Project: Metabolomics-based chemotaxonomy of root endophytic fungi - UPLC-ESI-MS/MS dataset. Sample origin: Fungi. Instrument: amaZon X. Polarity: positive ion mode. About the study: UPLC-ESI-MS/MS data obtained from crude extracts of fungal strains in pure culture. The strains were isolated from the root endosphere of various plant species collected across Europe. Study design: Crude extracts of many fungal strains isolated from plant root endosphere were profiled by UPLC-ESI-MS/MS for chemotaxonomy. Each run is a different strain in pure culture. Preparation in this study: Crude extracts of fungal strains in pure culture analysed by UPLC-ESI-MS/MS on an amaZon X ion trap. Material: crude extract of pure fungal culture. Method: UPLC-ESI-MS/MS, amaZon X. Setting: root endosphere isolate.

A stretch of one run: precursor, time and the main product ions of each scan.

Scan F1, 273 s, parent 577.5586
      m/z         I
  177.045      0.95
  215.035      0.84
  283.128      1.00
  295.117      0.79
  327.214      0.83
  339.201      0.58
  383.168      0.57
  489.237      0.85
  490.227      0.51
  533.229      0.86

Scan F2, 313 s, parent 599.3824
      m/z         I
  312.956      0.51
  314.983      0.32
  374.945      0.26
  376.853      0.45
  492.201      0.20
  493.214      0.33
  555.230      1.00
  580.098      0.21
  581.049      0.23
  582.166      0.34

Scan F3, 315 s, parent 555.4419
      m/z         I
  494.049      0.46
  511.224      1.00
  518.102      0.56
  520.016      0.57
  531.380      0.61
  535.893      0.43
  536.149      0.51
  537.248      0.75
  538.026      0.87
  538.944      0.66

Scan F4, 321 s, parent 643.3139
      m/z         I
  493.252      0.22
  504.157      0.25
  555.189      0.28
  563.043      0.29
  599.295      1.00
  623.192      0.43
  624.248      0.84
  625.160      0.36
  626.164      0.40
  641.269      0.76

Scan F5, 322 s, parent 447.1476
      m/z         I
  209.157      0.31
  210.088      0.04
  237.123      1.00
  238.106      0.13
  265.064      0.15
  303.037      0.11
  411.110      0.09
  427.146      0.06
  428.080      0.05
  429.150      0.23

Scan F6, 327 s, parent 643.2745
      m/z         I
  488.091      0.16
  489.107      0.19
  490.182      0.06
  581.191      0.05
  599.305      0.07
  623.130      0.19
  624.122      0.91
  625.122      0.25
  626.200      0.11
  643.274      1.00

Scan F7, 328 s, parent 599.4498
      m/z         I
  467.109      0.14
  511.166      0.23
  537.164      0.26
  540.055      0.18
  555.231      1.00
  556.183      0.24
  580.147      0.18
  581.195      0.21
  581.988      0.33
  582.174      0.24

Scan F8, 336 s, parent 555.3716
      m/z         I
  393.103      0.50
  423.225      0.43
  495.112      0.41
  497.217      0.46
  511.260      1.00
  535.300      0.61
  536.107      0.46
  537.029      0.65
  537.363      0.42
  538.062      0.46

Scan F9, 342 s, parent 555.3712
      m/z         I
  475.042      0.58
  511.110      0.72
  511.354      0.43
  517.889      0.45
  519.091      0.46
  536.164      1.00
  537.214      0.53
  537.858      0.44
  538.166      0.65
  539.137      0.46

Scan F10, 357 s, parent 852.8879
      m/z         I
  380.327      0.04
  398.339      0.22
  399.365      0.06
  706.435      1.00
  707.390      0.40
  708.440      0.11

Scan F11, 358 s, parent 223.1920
      m/z         I
  135.116      0.08
  161.091      0.11
  162.928      0.12
  169.022      0.09
  178.076      0.23
  178.960      0.11
  179.175      0.11
  181.066      1.00
  190.929      0.12
  205.005      0.17

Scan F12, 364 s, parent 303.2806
      m/z         I
  259.069      0.49
  260.147      0.07
  273.002      0.10
  285.036      1.00
  286.060      0.16

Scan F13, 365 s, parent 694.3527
      m/z         I
  243.015      0.18
  258.035      0.67
  613.982      0.67
  614.982      0.30
  632.006      0.43
  633.039      0.18
  657.955      0.60
  658.996      0.24
  675.974      1.00
  676.979      0.20

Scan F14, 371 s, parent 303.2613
      m/z         I
  259.046      0.25
  260.107      0.04
  272.986      0.04
  285.038      1.00
  285.998      0.16

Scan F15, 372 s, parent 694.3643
      m/z         I
  258.060      0.48
  545.135      0.18
  613.980      0.51
  614.993      0.23
  631.982      0.39
  658.000      0.52
  658.973      0.19
  674.934      0.15
  675.951      1.00
  676.971      0.25

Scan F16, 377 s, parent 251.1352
      m/z         I
  111.132      0.26
  139.068      0.90
  167.041      0.74
  168.055      0.86
  177.119      0.18
  191.105      0.24
  193.009      0.19
  208.023      0.20
  209.101      1.00
  233.091      0.48

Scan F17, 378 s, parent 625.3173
      m/z         I
  364.062      0.05
  460.134      0.09
  461.142      0.04
  462.216      0.12
  463.152      0.05
  488.127      1.00
  489.120      0.30
  490.127      0.07
  606.008      0.03
  607.036      0.04

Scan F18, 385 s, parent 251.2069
      m/z         I
  139.046      0.73
  167.017      0.42
  168.033      0.52
  189.050      0.66
  193.051      0.34
  205.089      0.58
  209.090      0.65
  231.085      0.70
  232.046      0.44
  233.027      1.00

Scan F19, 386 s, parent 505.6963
      m/z         I
  317.987      0.31
  319.980      0.13
  360.001      0.18
  362.009      0.12
  378.018      1.00
  379.028      0.20
  379.996      0.44
  487.072      0.10
  489.207      0.70
  490.235      0.07

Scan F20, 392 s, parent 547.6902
      m/z         I
  232.972      0.09
  292.960      0.10
  360.019      0.25
  362.003      0.10
  420.020      1.00
  421.001      0.18
  422.022      0.47
  460.041      0.09
  462.035      0.04

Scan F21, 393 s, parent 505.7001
      m/z         I
  318.017      0.29
  319.994      0.12
  351.003      0.07
  360.021      0.14
  378.027      1.00
  379.018      0.20
  380.019      0.41
  478.015      0.08
  489.211      0.49
  490.258      0.09

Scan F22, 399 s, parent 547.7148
      m/z         I
  232.956      0.07
  234.919      0.05
  292.975      0.08
  360.007      0.23
  361.011      0.05
  362.034      0.12
  420.015      1.00
  421.031      0.17
  422.025      0.43
  460.057      0.08

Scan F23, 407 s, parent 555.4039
      m/z         I
  361.082      0.32
  421.199      0.33
  493.224      0.43
  509.427      0.34
  511.268      0.63
  518.263      0.38
  536.094      0.34
  537.255      0.69
  537.987      0.33
  539.095      1.00

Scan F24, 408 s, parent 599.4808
      m/z         I
  467.187      0.31
  493.219      0.59
  555.194      0.86
  556.383      0.38
  568.168      0.40
  580.008      0.78
  580.313      0.32
  581.202      0.37
  582.197      1.00
  582.977      0.33

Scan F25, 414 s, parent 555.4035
      m/z         I
  222.038      0.93
  235.075      0.47
  398.210      0.28
  456.059      0.33
  490.086      0.36
  511.192      0.70
  521.283      0.49
  536.317      0.46
  537.112      1.00
  539.012      0.46

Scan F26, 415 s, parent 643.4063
      m/z         I
  493.272      0.27
  555.126      0.27
  581.165      0.29
  582.270      0.34
  596.071      0.33
  599.251      0.86
  600.129      0.31
  624.238      1.00
  625.164      0.47
  626.059      0.62

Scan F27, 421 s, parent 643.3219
      m/z         I
  537.192      0.32
  599.209      1.00
  600.253      0.30
  606.237      0.38
  608.013      0.31
  619.587      0.29
  624.264      0.93
  625.176      0.62
  626.229      0.67
  627.405      0.30

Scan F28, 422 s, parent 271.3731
      m/z         I
  150.991      0.39
  157.016      0.19
  197.071      0.28
  211.153      0.26
  225.092      0.38
  228.991      0.21
  233.107      0.44
  251.180      1.00
  252.164      0.26
  253.142      0.30

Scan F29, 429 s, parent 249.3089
      m/z         I
  101.087      0.11
  115.076      0.53
  117.097      0.17
  173.118      1.00
  175.033      0.06
  231.118      0.05

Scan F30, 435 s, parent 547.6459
      m/z         I
  232.934      0.08
  292.989      0.11
  359.991      0.28
  361.008      0.08
  362.005      0.12
  420.043      1.00
  421.037      0.24
  422.005      0.36
  460.044      0.09
  487.075      0.08

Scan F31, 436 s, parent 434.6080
      m/z         I
  336.327      0.04
  338.267      0.10
  339.321      0.04
  380.287      0.61
  381.272      0.23
  398.249      1.00
  399.251      0.23
  400.274      0.04
  416.269      0.18
  417.258      0.06

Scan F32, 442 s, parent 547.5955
      m/z         I
  292.927      0.06
  299.927      0.06
  360.007      0.29
  361.988      0.11
  420.026      1.00
  421.013      0.22
  422.032      0.47
  487.049      0.18
  487.998      0.07
  489.102      0.11

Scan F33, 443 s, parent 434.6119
      m/z         I
  335.286      0.11
  338.268      0.13
  380.278      0.65
  381.273      0.22
  397.301      0.79
  398.280      1.00
  399.251      0.20
  415.236      0.33
  416.271      0.30
  417.269      0.24

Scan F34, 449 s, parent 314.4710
      m/z         I
  135.158      0.08
  137.176      0.04
  233.193      0.10
  250.232      0.67
  251.153      0.10
  268.250      0.86
  269.263      0.19
  278.189      0.07
  296.246      1.00
  297.271      0.11

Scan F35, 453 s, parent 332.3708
      m/z         I
  266.300      0.04
  284.243      0.12
  296.252      0.04
  312.305      0.09
  314.244      1.00
  315.214      0.21

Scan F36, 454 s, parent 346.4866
      m/z         I
  282.290      0.06
  310.280      0.13
  328.256      1.00
  329.261      0.23

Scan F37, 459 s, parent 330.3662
      m/z         I
  241.220      0.05
  266.233      0.57
  267.246      0.12
  284.253      1.00
  285.235      0.15
  294.213      0.03
  312.198      0.29
  313.211      0.07

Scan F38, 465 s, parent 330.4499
      m/z         I
  231.201      0.03
  241.187      0.10
  266.238      0.57
  267.222      0.12
  268.291      0.06
  284.225      1.00
  285.219      0.18
  312.217      0.39
  313.225      0.08

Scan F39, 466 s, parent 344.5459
      m/z         I
  241.183      0.08
  280.258      0.41
  281.250      0.11
  282.259      0.06
  298.242      0.43
  299.258      0.11
  308.244      0.05
  309.216      0.07
  326.206      1.00
  327.231      0.16

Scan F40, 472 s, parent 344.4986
      m/z         I
  240.218      0.33
  241.184      0.13
  280.283      0.41
  281.231      0.13
  298.257      0.54
  299.265      0.07
  309.220      0.06
  325.028      0.07
  326.262      1.00
  327.243      0.20

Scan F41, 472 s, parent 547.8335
      m/z         I
  292.944      0.07
  359.991      0.32
  361.972      0.15
  420.035      1.00
  421.038      0.15
  422.032      0.38
  487.041      0.25
  488.013      0.06
  488.999      0.11
  530.290      0.10

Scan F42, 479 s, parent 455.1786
      m/z         I
  198.017      0.16
  264.262      0.11
  282.288      0.12
  310.261      0.37
  343.058      0.54
  418.280      0.21
  435.277      0.42
  436.281      1.00
  437.226      0.48
  438.280      0.24

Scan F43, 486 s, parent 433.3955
      m/z         I
  279.046      0.21
  368.225      0.25
  378.153      0.20
  388.126      0.24
  405.149      1.00
  405.367      0.22
  413.241      0.48
  414.298      0.92
  416.171      0.42
  417.185      0.18

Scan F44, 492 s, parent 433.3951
      m/z         I
  251.056      0.13
  277.194      0.09
  388.262      0.24
  396.284      0.16
  397.133      0.10
  398.223      0.10
  414.280      1.00
  415.323      0.42
  416.283      0.16
  424.745      0.07

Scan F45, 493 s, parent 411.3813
      m/z         I
  261.223      0.16
  298.160      0.19
  312.160      0.99
  364.089      0.12
  366.203      0.20
  375.109      0.17
  383.240      1.00
  392.177      0.64
  393.188      0.63
  394.325      0.31

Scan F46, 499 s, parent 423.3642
      m/z         I
  223.018      0.51
  295.174      1.00
  307.128      0.53
  326.244      0.42
  351.085      0.99
  369.030      0.56
  369.186      0.41
  405.233      0.43
  406.173      0.39
  407.287      0.65

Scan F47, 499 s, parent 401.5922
      m/z         I
  129.065      0.14
  183.043      0.09
  201.080      1.00
  202.040      0.09
  215.197      0.06
  311.031      0.21
  329.056      0.37
  367.246      0.29
  383.145      0.11
  385.206      0.27

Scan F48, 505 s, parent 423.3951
      m/z         I
  326.323      0.24
  350.209      1.00
  351.152      0.33
  369.111      0.33
  377.218      0.38
  403.139      0.23
  404.156      0.61
  404.381      0.38
  405.195      0.96
  406.291      0.49

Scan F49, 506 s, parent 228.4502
      m/z         I
  183.025      0.81
  199.147      1.00
  209.053      0.60

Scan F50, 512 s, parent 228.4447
      m/z         I
  172.991      0.46
  183.034      1.00
  191.059      0.45
  193.178      0.16
  209.015      0.50
  209.207      0.22

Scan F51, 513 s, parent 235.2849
      m/z         I
  147.093      0.40
  157.071      0.37
  159.095      0.96
  175.088      0.63
  176.095      0.36
  185.095      0.56
  189.078      1.00
  191.113      0.74
  203.067      0.67
  207.137      0.38

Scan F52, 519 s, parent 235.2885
      m/z         I
  147.125      0.32
  157.045      0.43
  159.096      1.00
  175.054      0.55
  176.060      0.32
  185.065      0.52
  189.137      0.74
  191.130      0.90
  203.062      0.53
  207.101      0.31

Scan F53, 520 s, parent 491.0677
      m/z         I
  177.095      0.10
  234.045      0.08
  257.095      1.00
  258.136      0.08
  453.215      0.09
  471.244      0.28
  472.327      0.31
  473.328      0.22
  474.343      0.12
  475.248      0.09

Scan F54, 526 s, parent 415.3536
      m/z         I
  119.097      1.00
  120.163      0.10
  127.038      0.05
  133.081      0.22
  247.028      0.09
  277.134      0.14
  295.016      0.31
  396.267      0.08
  397.112      0.21
  397.255      0.07

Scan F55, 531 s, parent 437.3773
      m/z         I
  281.078      0.04
  283.117      0.04
  303.088      0.17
  390.205      0.04
  402.245      0.04
  417.203      0.16
  418.313      0.09
  419.237      0.17
  420.299      1.00
  421.309      0.18

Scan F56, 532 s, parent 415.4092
      m/z         I
  119.101      1.00
  127.063      0.06
  133.108      0.15
  277.048      0.09
  295.090      0.39
  312.107      0.07
  368.273      0.09
  370.200      0.10
  396.253      0.27
  397.195      0.24

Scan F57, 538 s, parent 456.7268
      m/z         I
  184.110      0.05
  298.225      0.09
  326.294      0.03
  344.234      1.00
  345.226      0.23
  346.209      0.04
  438.294      0.30
  439.257      0.11
  440.376      0.06

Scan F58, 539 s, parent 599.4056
      m/z         I
  438.247      0.42
  451.080      0.59
  541.090      0.51
  562.240      0.34
  564.252      0.38
  580.315      0.72
  580.976      0.45
  581.242      0.72
  582.182      1.00
  583.096      0.47

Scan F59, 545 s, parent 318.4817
      m/z         I
  265.217      0.10
  270.246      0.08
  282.245      0.65
  283.298      0.13
  300.252      1.00
  301.277      0.19

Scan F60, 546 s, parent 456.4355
      m/z         I
  184.057      0.04
  298.243      0.10
  344.259      1.00
  345.262      0.21
  437.288      0.09
  438.307      0.34
  439.272      0.11
  440.353      0.08

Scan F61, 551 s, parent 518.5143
      m/z         I
  184.037      1.00
  185.005      0.04
  396.342      0.04
  500.295      0.75
  501.297      0.18

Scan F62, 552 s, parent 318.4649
      m/z         I
  151.073      0.05
  159.116      0.05
  264.234      0.09
  265.125      0.05
  270.244      0.07
  282.248      0.57
  283.242      0.06
  299.132      0.24
  300.216      1.00
  301.239      0.15

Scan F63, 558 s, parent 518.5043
      m/z         I
  184.053      0.30
  500.302      1.00
  501.245      0.21
  502.290      0.04

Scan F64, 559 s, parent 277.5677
      m/z         I
  147.091      0.20
  149.130      0.20
  171.114      0.26
  189.098      0.17
  207.104      0.50
  217.191      0.55
  221.099      0.26
  231.204      0.19
  241.172      0.88
  259.183      1.00

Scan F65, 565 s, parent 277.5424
      m/z         I
  121.123      0.36
  135.115      0.32
  149.127      0.43
  161.131      0.27
  175.123      0.26
  207.082      0.51
  217.155      0.44
  221.126      0.35
  241.163      0.83
  259.176      1.00

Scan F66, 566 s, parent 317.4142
      m/z         I
  168.938      0.18
  212.241      0.17
  241.103      0.19
  243.108      0.29
  270.279      0.59
  282.216      0.62
  297.205      0.67
  298.258      1.00
  299.226      0.47
  300.263      0.42

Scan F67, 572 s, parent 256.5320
      m/z         I
  123.136      0.10
  125.162      0.06
  135.084      0.07
  149.025      0.19
  191.147      0.08
  211.178      0.05
  219.202      0.68
  220.273      0.05
  237.154      1.00
  238.210      0.20

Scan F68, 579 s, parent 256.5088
      m/z         I
  123.108      0.06
  135.143      0.08
  149.115      0.06
  185.071      0.08
  195.209      0.05
  199.116      0.06
  210.053      0.06
  219.149      0.40
  237.196      1.00
  238.198      0.13

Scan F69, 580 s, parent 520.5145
      m/z         I
  184.045      1.00
  185.045      0.04
  502.288      0.85
  503.302      0.23

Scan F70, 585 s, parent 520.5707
      m/z         I
  184.045      1.00
  185.007      0.06
  502.291      0.74
  503.249      0.20

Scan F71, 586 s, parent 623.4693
      m/z         I
  369.167      0.39
  423.190      1.00
  424.192      0.26
  477.204      0.36
  495.161      0.31
  551.191      0.85
  569.176      0.87
  570.078      0.17
  589.161      0.18
  604.310      0.13

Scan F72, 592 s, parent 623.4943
      m/z         I
  369.170      0.39
  423.213      0.96
  495.131      0.42
  551.145      0.79
  569.222      0.93
  591.284      0.31
  604.357      0.87
  605.276      0.65
  606.331      1.00
  607.341      0.40

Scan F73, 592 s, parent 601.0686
      m/z         I
  254.301      0.04
  272.273      0.26
  273.283      0.04
  293.179      0.08
  311.214      0.14
  312.307      0.04
  581.258      0.05
  582.283      0.08
  584.245      0.05
  599.222      1.00

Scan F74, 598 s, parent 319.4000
      m/z         I
  135.115      0.08
  144.985      0.17
  219.272      0.08
  288.959      0.07
  299.303      0.31
  300.264      0.21
  301.168      1.00
  302.298      0.13
  307.897      0.17
  308.960      0.18

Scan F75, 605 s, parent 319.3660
      m/z         I
  171.053      0.24
  252.166      0.26
  273.085      0.25
  277.959      0.27
  282.184      0.96
  299.245      0.53
  300.186      0.53
  301.128      1.00
  307.246      0.30
  309.085      0.26

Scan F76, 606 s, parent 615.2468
      m/z         I
  317.198      0.08
  319.232      1.00
  320.208      0.17
  579.305      0.07
  580.363      0.05
  595.212      0.18
  596.293      0.22
  597.327      0.10
  598.319      0.14
  599.392      0.05

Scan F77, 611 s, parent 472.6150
      m/z         I
  198.142      0.26
  216.120      1.00
  217.110      0.07
  282.205      0.08
  300.283      0.10
  436.394      0.07
  437.297      0.06
  453.260      0.08
  454.397      0.39
  455.366      0.16

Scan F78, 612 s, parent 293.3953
      m/z         I
  109.095      0.17
  119.084      0.07
  137.076      0.70
  163.196      0.08
  165.089      0.45
  229.165      0.07
  239.125      0.14
  257.150      0.15
  275.159      1.00
  276.191      0.07

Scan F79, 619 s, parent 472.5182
      m/z         I
  216.142      0.27
  412.215      0.29
  427.242      0.13
  436.321      0.23
  439.234      0.16
  442.289      0.13
  453.223      0.35
  454.345      1.00
  455.298      0.73
  456.252      0.66

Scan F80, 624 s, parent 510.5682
      m/z         I
  376.299      0.08
  377.305      1.00
  378.329      0.33
  379.337      0.04
  474.249      0.06
  492.259      0.57
  493.293      0.23
  494.227      0.06

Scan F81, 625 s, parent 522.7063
      m/z         I
  184.051      1.00
  185.054      0.05
  380.308      0.03
  504.337      0.73
  505.317      0.26
  506.320      0.11

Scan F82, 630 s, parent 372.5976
      m/z         I
  116.136      0.70
  117.097      0.10
  282.246      0.29
  283.263      0.05
  300.283      1.00
  301.321      0.26
  336.342      0.07
  337.304      0.03
  354.291      0.32
  355.297      0.06

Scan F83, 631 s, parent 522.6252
      m/z         I
  184.037      0.29
  504.324      1.00
  505.309      0.24
  506.318      0.08

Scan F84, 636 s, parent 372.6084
      m/z         I
  116.113      0.39
  282.338      0.12
  283.259      1.00
  284.316      0.19
  300.276      0.53
  301.273      0.08
  310.319      0.14
  354.374      0.23
  354.964      0.07
  355.293      0.12

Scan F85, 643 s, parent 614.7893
      m/z         I
  256.954      0.06
  273.024      0.03
  301.013      0.10
  596.266      1.00
  596.858      0.04
  597.240      0.41
  598.326      0.11

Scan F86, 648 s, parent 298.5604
      m/z         I
  123.124      0.11
  165.147      0.07
  201.039      0.23
  243.279      0.15
  261.108      0.12
  262.022      0.12
  268.114      0.16
  279.185      1.00
  280.145      0.18
  290.803      0.06

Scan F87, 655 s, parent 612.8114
      m/z         I
  257.039      0.45
  266.231      0.10
  273.036      0.20
  294.187      0.12
  358.054      0.30
  566.261      1.00
  567.228      0.39
  594.260      0.46
  595.310      0.13
  596.237      0.40

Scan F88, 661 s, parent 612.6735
      m/z         I
  241.206      0.36
  257.056      0.35
  566.282      1.00
  567.264      0.41
  578.394      0.33
  593.321      0.33
  594.232      0.76
  595.309      0.44
  596.222      0.67
  597.307      0.50

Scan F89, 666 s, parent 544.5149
      m/z         I
  175.104      0.10
  375.348      0.05
  377.292      1.00
  378.233      0.20
  393.263      0.17
  411.272      0.17
  412.352      0.06
  463.238      0.12
  465.235      0.05
  526.275      0.06

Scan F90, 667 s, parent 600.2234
      m/z         I
  307.208      0.14
  546.495      1.00
  547.460      0.43
  562.594      0.06
  564.483      0.86
  565.489      0.36
  580.449      0.12
  581.228      0.05
  582.469      0.69
  583.448      0.21

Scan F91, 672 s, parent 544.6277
      m/z         I
  331.159      1.00
  377.348      0.70
  399.216      0.20
  463.230      0.57
  464.227      0.21
  465.219      0.18
  525.309      0.64
  526.291      0.25
  527.230      0.25
  529.103      0.16

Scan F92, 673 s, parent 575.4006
      m/z         I
  239.073      0.03
  411.292      0.03
  455.321      1.00
  456.320      0.22
  457.351      0.04
  495.297      0.21
  496.338      0.05
  543.236      0.05
  557.314      0.05

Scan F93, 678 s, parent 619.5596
      m/z         I
  239.086      0.04
  499.343      1.00
  500.341      0.30
  501.306      0.04
  515.318      0.04
  539.300      0.15
  603.303      0.04

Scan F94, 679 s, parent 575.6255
      m/z         I
  347.081      0.31
  399.349      0.15
  455.301      1.00
  456.292      0.16
  495.280      0.29
  496.340      0.36
  500.238      0.12
  557.282      0.24
  559.317      0.25
  560.148      0.10

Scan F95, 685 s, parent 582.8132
      m/z         I
  546.470      1.00
  547.474      0.56
  548.461      0.13
  564.448      0.47
  565.417      0.15
  566.081      0.03

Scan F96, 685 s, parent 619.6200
      m/z         I
  499.355      1.00
  500.329      0.25
  508.333      0.07
  539.181      0.08
  575.372      0.16
  578.206      0.10
  600.275      0.11
  601.267      0.13
  602.381      0.08
  603.253      0.11

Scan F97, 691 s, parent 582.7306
      m/z         I
  470.305      0.15
  471.274      0.06
  545.376      0.07
  546.494      1.00
  547.510      0.53
  548.486      0.07
  562.469      0.17
  563.457      0.71
  564.421      0.53
  565.396      0.20

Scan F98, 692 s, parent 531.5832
      m/z         I
  261.083      0.54
  276.108      0.29
  349.196      0.41
  411.330      0.50
  420.260      0.47
  457.380      0.35
  495.256      0.36
  512.297      0.40
  513.214      1.00
  514.505      0.32

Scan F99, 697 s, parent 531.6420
      m/z         I
  349.138      0.35
  433.114      1.00
  439.224      0.35
  443.303      0.28
  447.155      0.30
  461.150      0.28
  477.187      0.28
  487.267      0.50
  512.464      0.54
  513.151      0.52

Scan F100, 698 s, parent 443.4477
      m/z         I
  153.104      0.19
  205.019      0.18
  269.068      0.18
  317.122      0.16
  407.333      0.26
  423.283      0.34
  424.223      0.25
  425.293      1.00
  426.344      0.42
  440.137      0.17
